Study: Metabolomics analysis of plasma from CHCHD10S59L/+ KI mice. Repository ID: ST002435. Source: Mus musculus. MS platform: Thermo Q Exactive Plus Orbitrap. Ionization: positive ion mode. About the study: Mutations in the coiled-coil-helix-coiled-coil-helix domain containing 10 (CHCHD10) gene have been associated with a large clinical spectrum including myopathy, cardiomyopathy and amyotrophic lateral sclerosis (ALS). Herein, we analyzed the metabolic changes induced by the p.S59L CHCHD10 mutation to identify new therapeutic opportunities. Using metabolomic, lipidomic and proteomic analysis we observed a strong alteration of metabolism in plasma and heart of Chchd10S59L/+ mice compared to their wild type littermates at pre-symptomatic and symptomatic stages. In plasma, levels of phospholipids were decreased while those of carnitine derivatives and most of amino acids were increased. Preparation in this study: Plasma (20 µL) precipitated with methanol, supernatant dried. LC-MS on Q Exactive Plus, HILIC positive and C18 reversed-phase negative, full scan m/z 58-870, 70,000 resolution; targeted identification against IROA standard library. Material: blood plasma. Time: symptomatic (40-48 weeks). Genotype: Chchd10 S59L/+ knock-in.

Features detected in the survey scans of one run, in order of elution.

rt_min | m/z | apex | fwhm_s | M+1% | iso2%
1.79 | 157.086 | 1.0e6 | 5 | - | -
1.79 | 273.145 | 9.0e5 | 5 | - | -
1.79 | 263.122 | 3.1e5 | 7 | - | -
1.80 | 296.259 | 1.8e6 | 2 | 22 | -
1.80 | 124.113 | 8.5e5 | 6 | - | -
1.80 | 485.291 | 8.3e5 | 2 | 41 | -
1.80 | 210.161 | 4.3e5 | 2 | - | -
1.80 | 502.317 | 3.5e5 | 2 | - | -
1.80 | 167.155 | 3.1e5 | 2 | - | -
1.80 | 279.135 | 5.9e5 | 3 | 17 | -
1.81 | 759.516 | 1.2e6 | 4 | 53 | -
1.81 | 126.055 | 3.0e5 | 5 | - | -
1.81 | 111.092 | 3.9e5 | 6 | - | -
1.81 | 266.114 | 3.3e5 | 4 | - | -
1.82 | 150.128 | 5.3e5 | 19 | - | -
1.82 | 745.500 | 4.0e5 | 5 | 47 | -
1.82 | 262.102 | 4.2e5 | 3 | 19 | -
1.84 | 449.216 | 7.6e5 | 8 | - | -
1.84 | 269.096 | 3.1e5 | 5 | - | -
1.84 | 136.112 | 9.1e5 | 18 | - | -
1.84 | 519.490 | 3.4e5 | 3 | 39 | -
1.85 | 711.073 | 1.8e6 | 8 | - | -
1.85 | 336.054 | 1.7e6 | 9 | - | -
1.85 | 133.061 | 1.5e6 | 3 | 6 | -
1.85 | 497.061 | 1.4e6 | 8 | - | -
1.85 | 177.044 | 1.3e6 | 9 | - | -
1.85 | 90.056 | 1.2e6 | 3 | - | -
1.85 | 342.045 | 1.1e6 | 8 | - | -
1.85 | 391.055 | 1.0e6 | 8 | - | -
1.85 | 442.061 | 9.7e5 | 8 | - | -
1.85 | 717.064 | 9.2e5 | 8 | - | -
1.85 | 450.049 | 7.1e5 | 8 | - | -
1.85 | 283.051 | 6.8e5 | 8 | - | -
1.85 | 287.045 | 6.3e5 | 9 | - | -
1.85 | 495.064 | 4.9e5 | 8 | - | -
1.85 | 181.038 | 4.0e5 | 8 | - | -
1.85 | 179.041 | 1.2e6 | 9 | - | -
1.85 | 344.042 | 2.6e5 | 8 | - | -
1.86 | 123.100 | 4.1e5 | 4 | - | -
1.87 | 62.038 | 3.5e5 | 1 | - | -
1.87 | 467.274 | 3.6e5 | 3 | 27 | -
1.89 | 713.070 | 2.0e6 | 8 | 13 | 82
1.89 | 499.058 | 1.8e6 | 8 | - | -
1.89 | 448.052 | 1.6e6 | 8 | - | -
1.89 | 501.055 | 1.2e6 | 7 | - | -
1.89 | 285.048 | 1.0e6 | 8 | - | -
1.89 | 393.052 | 9.0e5 | 8 | - | -
1.89 | 709.076 | 8.0e5 | 8 | - | -
1.89 | 503.052 | 6.4e5 | 7 | - | -
1.89 | 719.061 | 4.1e5 | 8 | - | -
1.89 | 389.058 | 3.8e5 | 10 | - | -
1.89 | 552.061 | 3.1e5 | 7 | - | -
1.89 | 395.049 | 4.5e5 | 8 | - | -
1.90 | 104.108 | 9.6e5 | 1 | - | -
1.90 | 485.291 | 6.1e5 | 2 | - | -
1.90 | 86.097 | 3.9e5 | 2 | - | -
1.90 | 61.028 | 4.7e5 | 1 | - | -
1.91 | 212.092 | 2.8e5 | 3 | - | -
1.92 | 130.061 | 7.9e5 | 3 | - | -
1.92 | 434.268 | 6.6e5 | 2 | 28 | -
1.92 | 63.045 | 4.8e5 | 4 | - | -
1.92 | 133.086 | 2.9e5 | 5 | - | -
1.92 | 87.056 | 2.7e5 | 2 | - | -
1.92 | 173.067 | 1.2e6 | 2 | - | -
1.92 | 230.139 | 6.0e5 | 4 | - | -
1.93 | 62.038 | 1.5e6 | 4 | - | -
1.93 | 296.259 | 1.2e6 | 1 | 19 | -
1.93 | 410.268 | 1.1e6 | 2 | 20 | -
1.93 | 169.036 | 9.4e5 | 2 | - | -
1.93 | 393.241 | 5.7e5 | 2 | 22 | -
1.93 | 133.076 | 4.7e5 | 13 | - | -
1.93 | 369.353 | 3.9e5 | 2 | - | -
1.93 | 177.047 | 3.3e5 | 4 | - | -
1.93 | 113.035 | 3.3e5 | 3 | - | -
1.93 | 62.044 | 2.1e6 | 5 | - | -
1.93 | 102.067 | 1.4e6 | 5 | - | -
1.93 | 402.133 | 8.3e5 | 5 | 23 | -
1.93 | 209.118 | 5.1e5 | 6 | - | -
1.93 | 205.042 | 3.2e5 | 8 | - | -
1.93 | 154.061 | 3.0e5 | 3 | - | -
1.93 | 343.116 | 2.6e5 | 4 | - | -
1.93 | 191.107 | 2.1e6 | 5 | 12 | -
1.93 | 223.053 | 9.5e5 | 7 | 16 | 28
1.93 | 471.198 | 8.4e5 | 2 | 23 | 36
1.93 | 173.129 | 6.5e5 | 4 | - | -
1.93 | 373.234 | 3.9e5 | 3 | - | -
1.94 | 327.229 | 6.3e5 | 5 | - | -
1.94 | 228.171 | 5.7e5 | 4 | - | -
1.94 | 370.307 | 5.0e5 | 2 | - | -
1.94 | 305.158 | 1.1e6 | 4 | 16 | -
1.94 | 185.165 | 9.6e5 | 5 | 13 | -
1.94 | 332.332 | 7.9e5 | 4 | 22 | -
1.94 | 340.260 | 4.4e5 | 6 | 26 | -
1.94 | 304.224 | 3.5e5 | 3 | - | -
1.94 | 126.092 | 2.9e5 | 3 | - | -
1.94 | 504.308 | 2.6e5 | 5 | 32 | -
1.95 | 339.229 | 1.9e6 | 7 | - | -
1.95 | 357.239 | 1.4e6 | 4 | 21 | -
1.95 | 509.824 | 5.9e5 | 3 | 25 | 21
1.95 | 422.155 | 5.7e5 | 5 | 22 | -
1.95 | 309.218 | 5.6e5 | 6 | 23 | -
1.95 | 328.233 | 4.6e5 | 4 | - | -
1.95 | 168.139 | 3.7e5 | 4 | - | -
1.95 | 350.245 | 2.9e5 | 3 | - | -
1.95 | 402.297 | 2.9e5 | 3 | - | -
1.95 | 299.197 | 2.8e5 | 3 | - | -
1.95 | 404.129 | 2.8e5 | 5 | - | -
1.95 | 263.103 | 6.8e5 | 4 | 24 | -
1.95 | 313.213 | 4.9e5 | 4 | - | -
1.95 | 341.244 | 4.8e5 | 10 | 23 | -
1.95 | 486.297 | 4.3e5 | 5 | 28 | -
1.95 | 325.213 | 4.3e5 | 14 | 21 | -
1.95 | 513.819 | 4.2e5 | 3 | - | -
1.95 | 291.244 | 4.1e5 | 10 | - | -
1.95 | 362.255 | 3.8e5 | 5 | - | -
1.95 | 319.202 | 3.4e5 | 5 | - | -
1.95 | 258.171 | 2.7e5 | 4 | - | -
1.96 | 550.851 | 8.2e5 | 3 | 26 | -
1.96 | 527.833 | 4.8e5 | 3 | 24 | -
1.96 | 138.055 | 3.9e5 | 5 | - | -
1.96 | 334.166 | 3.1e5 | 4 | - | -
1.97 | 255.098 | 4.2e5 | 5 | - | -
1.97 | 340.232 | 3.5e5 | 7 | - | -
1.97 | 236.092 | 1.7e6 | 3 | 13 | -
1.97 | 321.218 | 7.8e5 | 8 | - | -
1.97 | 476.349 | 5.4e5 | 7 | 28 | -
1.97 | 343.224 | 3.1e5 | 7 | - | -
1.98 | 231.171 | 1.2e6 | 6 | 13 | -
1.98 | 208.134 | 2.6e5 | 24 | - | -
1.98 | 655.500 | 8.5e5 | 5 | 47 | -
1.98 | 270.121 | 3.3e5 | 6 | - | -
1.98 | 253.094 | 2.9e5 | 7 | - | -
1.99 | 431.099 | 5.0e5 | 5 | 32 | -
1.99 | 124.112 | 4.1e5 | 3 | - | -
1.99 | 104.108 | 3.8e5 | 2 | - | -
1.99 | 530.349 | 2.7e5 | 2 | - | -
1.99 | 296.259 | 1.2e6 | 1 | 19 | -
1.99 | 323.234 | 9.6e5 | 17 | 21 | -
1.99 | 311.234 | 7.9e5 | 1 | 21 | -
1.99 | 280.264 | 5.4e5 | 2 | - | -
1.99 | 369.353 | 3.8e5 | 1 | - | -
1.99 | 329.244 | 3.0e5 | 7 | - | -
2.00 | 336.229 | 1.6e6 | 8 | 23 | -
2.00 | 173.137 | 7.8e5 | 10 | - | -
2.00 | 240.171 | 6.7e5 | 7 | - | -
2.01 | 173.118 | 8.7e5 | 9 | - | -
2.01 | 264.040 | 7.0e5 | 3 | - | -
2.01 | 438.298 | 6.1e5 | 6 | - | -
2.01 | 629.484 | 2.8e5 | 4 | - | -
2.01 | 247.014 | 9.6e5 | 4 | - | -
2.01 | 236.084 | 5.6e5 | 9 | - | -
2.01 | 233.150 | 3.7e5 | 4 | - | -
2.01 | 153.041 | 8.1e5 | 5 | - | -
2.01 | 67.055 | 5.1e5 | 10 | - | -
2.01 | 152.107 | 4.7e5 | 8 | - | -
2.01 | 279.138 | 4.1e5 | 5 | - | -
2.01 | 127.039 | 3.1e5 | 5 | - | -
2.01 | 221.034 | 2.7e5 | 4 | - | -
2.02 | 119.086 | 1.3e6 | 3 | - | -
2.02 | 118.066 | 7.4e5 | 12 | - | -
2.02 | 156.110 | 3.7e5 | 7 | - | -
2.02 | 162.092 | 3.7e5 | 6 | - | -
2.02 | 180.102 | 1.8e6 | 7 | - | -
2.02 | 126.128 | 9.7e5 | 4 | 10 | -
2.02 | 456.308 | 4.7e5 | 6 | - | -
2.02 | 137.046 | 3.7e5 | 6 | - | -
2.02 | 111.081 | 3.6e5 | 8 | - | -
2.03 | 136.112 | 2.0e6 | 9 | 11 | -
2.03 | 163.076 | 5.2e5 | 10 | - | -
2.03 | 194.115 | 1.3e6 | 7 | 11 | -
2.03 | 95.086 | 1.1e6 | 21 | - | -
2.03 | 427.304 | 6.1e5 | 5 | - | -
2.03 | 483.294 | 3.5e5 | 7 | 32 | -
2.04 | 227.176 | 7.5e5 | 5 | - | -
2.04 | 480.279 | 5.6e5 | 7 | - | -
2.04 | 125.060 | 3.8e5 | 5 | - | -
2.04 | 533.327 | 3.1e5 | 6 | - | -
2.04 | 91.055 | 3.1e5 | 8 | - | -
2.05 | 236.137 | 1.2e6 | 7 | - | -
2.05 | 143.082 | 4.6e5 | 5 | - | -
2.05 | 184.986 | 4.3e5 | 27 | - | -
2.05 | 151.061 | 2.9e5 | 1 | - | -
2.05 | 415.243 | 2.7e5 | 5 | - | -
2.06 | 172.147 | 8.5e5 | 7 | 12 | -
2.06 | 215.153 | 7.9e5 | 7 | - | -
2.06 | 449.286 | 3.3e5 | 4 | - | -
2.06 | 680.951 | 3.2e5 | 6 | - | -
2.06 | 254.148 | 1.9e6 | 7 | 14 | -
2.06 | 119.086 | 1.3e6 | 4 | - | -
2.06 | 217.192 | 4.1e5 | 11 | - | -
2.06 | 189.058 | 4.0e5 | 6 | - | -
2.06 | 216.162 | 3.4e5 | 7 | - | -
2.06 | 340.358 | 2.9e5 | 5 | - | -
2.06 | 153.139 | 2.9e5 | 6 | - | -
2.06 | 285.218 | 1.3e6 | 20 | - | -
2.06 | 212.129 | 5.3e5 | 6 | - | -
2.06 | 252.160 | 4.1e5 | 7 | - | -
2.07 | 247.100 | 4.2e5 | 6 | - | -
2.07 | 259.129 | 8.7e5 | 4 | 14 | -
2.08 | 177.091 | 5.5e5 | 6 | - | -
